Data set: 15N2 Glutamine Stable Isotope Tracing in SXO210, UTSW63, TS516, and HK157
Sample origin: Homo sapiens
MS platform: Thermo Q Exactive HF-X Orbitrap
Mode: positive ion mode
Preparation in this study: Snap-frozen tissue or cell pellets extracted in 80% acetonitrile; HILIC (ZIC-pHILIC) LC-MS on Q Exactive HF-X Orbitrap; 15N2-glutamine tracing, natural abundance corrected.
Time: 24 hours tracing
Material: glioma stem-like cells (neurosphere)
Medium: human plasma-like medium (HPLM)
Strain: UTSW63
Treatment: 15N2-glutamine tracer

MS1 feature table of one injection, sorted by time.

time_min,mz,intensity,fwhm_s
13.96,164.091,3.9e4,23
13.96,150.026,3.3e4,36
13.96,300.961,2.8e4,13
13.96,562.341,2.2e4,6
13.98,570.788,5.9e4,37
13.98,138.058,5.1e4,28
13.98,97.076,3.8e4,49
13.98,81.044,3.4e4,36
13.98,526.811,3.4e4,85
13.98,108.044,3.3e4,50
13.98,395.943,2.9e4,35
13.98,195.122,2.8e4,7
13.98,393.908,2.3e4,8
13.98,105.042,2.0e4,12
14.00,281.037,4.0e4,8
14.00,194.997,3.6e4,40
14.00,276.907,3.0e4,28
14.00,158.165,2.9e4,34
14.00,132.084,2.9e4,14
14.00,328.160,2.8e4,40
14.00,197.053,2.3e4,21
14.02,202.068,3.4e4,42
14.02,120.047,3.3e4,16
14.02,186.040,2.8e4,13
14.02,94.065,2.2e4,12
14.04,95.085,8.4e4,187
14.04,220.966,6.0e4,27
14.04,75.056,5.6e4,13
14.04,77.071,4.0e4,26
14.04,72.044,3.1e4,15
14.04,141.065,2.7e4,23
14.04,420.923,2.7e4,16
14.04,138.135,2.5e4,19
14.04,230.916,2.4e4,20
14.04,432.886,2.4e4,16
14.04,96.927,2.0e4,13
14.06,248.034,9.1e4,42
14.06,406.849,6.9e4,48
14.06,110.060,3.2e4,69
14.08,143.039,9.0e4,98
14.08,149.044,4.0e4,39
14.08,299.923,2.6e4,43
14.08,185.059,2.4e4,18
14.08,188.038,2.3e4,29
14.08,383.043,2.1e4,16
14.10,335.014,4.9e4,33
14.10,166.086,3.2e4,29
14.10,356.068,2.9e4,11
14.10,337.940,2.8e4,25
14.10,356.891,2.7e4,15
14.12,299.977,9.5e4,117
14.12,274.993,4.6e4,39
14.12,307.017,4.3e4,32
14.12,262.110,4.3e4,23
14.12,276.976,2.5e4,11
14.12,172.115,2.3e4,5
14.12,222.054,2.3e4,30
14.12,143.106,2.2e4,8
14.12,138.066,1.9e4,8
14.14,224.825,7.4e4,18
14.14,122.056,6.1e4,37
14.14,139.111,4.7e4,50
14.14,194.102,4.0e4,32
14.14,160.096,3.6e4,39
14.14,466.139,3.1e4,15
14.14,139.987,2.8e4,50
14.14,378.873,2.7e4,27
14.16,375.902,6.2e4,35
14.16,558.787,5.0e4,13
14.16,90.074,4.2e4,5
14.16,419.314,3.7e4,39
14.16,195.087,3.4e4,16
14.16,120.065,3.1e4,20
14.16,513.892,3.0e4,30
14.16,186.081,2.7e4,117
14.16,453.870,2.6e4,37
14.16,300.861,2.2e4,13
14.16,373.954,2.2e4,11
14.18,464.141,2.4e5,257
14.18,315.969,9.6e4,108
14.18,239.026,9.1e4,81
14.18,469.852,6.6e4,11
14.18,180.086,5.2e4,8
14.18,388.991,3.6e4,41
14.18,200.967,3.6e4,27
14.18,517.863,3.0e4,13
14.20,223.063,2.0e5,193
14.20,137.132,1.8e5,200
14.20,185.049,5.7e4,14
14.20,473.899,4.2e4,15
14.20,167.048,3.5e4,30
14.20,245.070,3.4e4,43
14.20,786.781,3.1e4,29
14.20,294.917,3.0e4,34
14.20,231.062,2.8e4,26
14.20,225.060,2.0e4,25
14.20,170.117,1.9e4,14
14.22,335.943,2.0e5,147
14.22,163.017,9.2e4,34
14.22,293.003,8.0e4,53
